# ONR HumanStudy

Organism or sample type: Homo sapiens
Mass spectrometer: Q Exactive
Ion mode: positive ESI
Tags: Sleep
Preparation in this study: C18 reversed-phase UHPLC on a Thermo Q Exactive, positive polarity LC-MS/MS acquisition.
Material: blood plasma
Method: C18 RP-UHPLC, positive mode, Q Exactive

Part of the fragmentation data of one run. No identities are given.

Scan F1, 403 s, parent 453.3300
57.0707[4]
78.9088[5]
135.9130[4]
187.0368[100]
261.9709[5]
358.9935[6]
401.8175[5]
439.6593[5]

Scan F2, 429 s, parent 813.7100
60.0811[3]
86.0964[13]
124.9998[5]
146.9817[5]
184.0733[100]
185.0769[7]
264.2677[20]
265.2711[7]

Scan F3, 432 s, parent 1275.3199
57.0705[5]
81.0706[4]
86.0963[64]
115.0636[5]
142.9081[4]
146.9817[100]
184.0732[48]
708.5287[6]
801.3914[5]
1092.3821[5]

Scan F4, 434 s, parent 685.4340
71.9308[2]
184.0763[17]
329.8392[3]
685.4338[100]

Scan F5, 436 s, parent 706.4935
57.0707[17]
383.1405[27]
439.2025[46]
495.2654[100]
496.2688[35]
551.3292[52]
552.3314[21]
607.3894[46]
608.3927[25]
663.4519[28]

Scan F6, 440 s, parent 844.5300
71.0737[5]
86.0965[93]
95.0864[5]
125.0004[6]
146.9816[84]
162.9558[41]
184.0733[100]
296.1882[6]
575.4305[5]
719.4719[5]

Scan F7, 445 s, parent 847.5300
71.0735[3]
78.9981[3]
86.0964[48]
113.8395[3]
125.0006[3]
146.9816[48]
184.0733[100]
385.1046[4]
397.1964[4]

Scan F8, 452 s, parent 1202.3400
57.0705[4]
81.0704[4]
86.0964[52]
146.9818[57]
184.0732[100]
185.0789[4]
198.0901[3]
375.0487[3]
376.8292[3]
544.6304[3]

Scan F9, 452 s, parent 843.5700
57.0704[4]
67.0550[4]
85.1019[4]
86.0963[66]
146.9817[57]
162.9577[16]
184.0732[100]
185.0790[6]
396.8947[4]
600.8242[4]
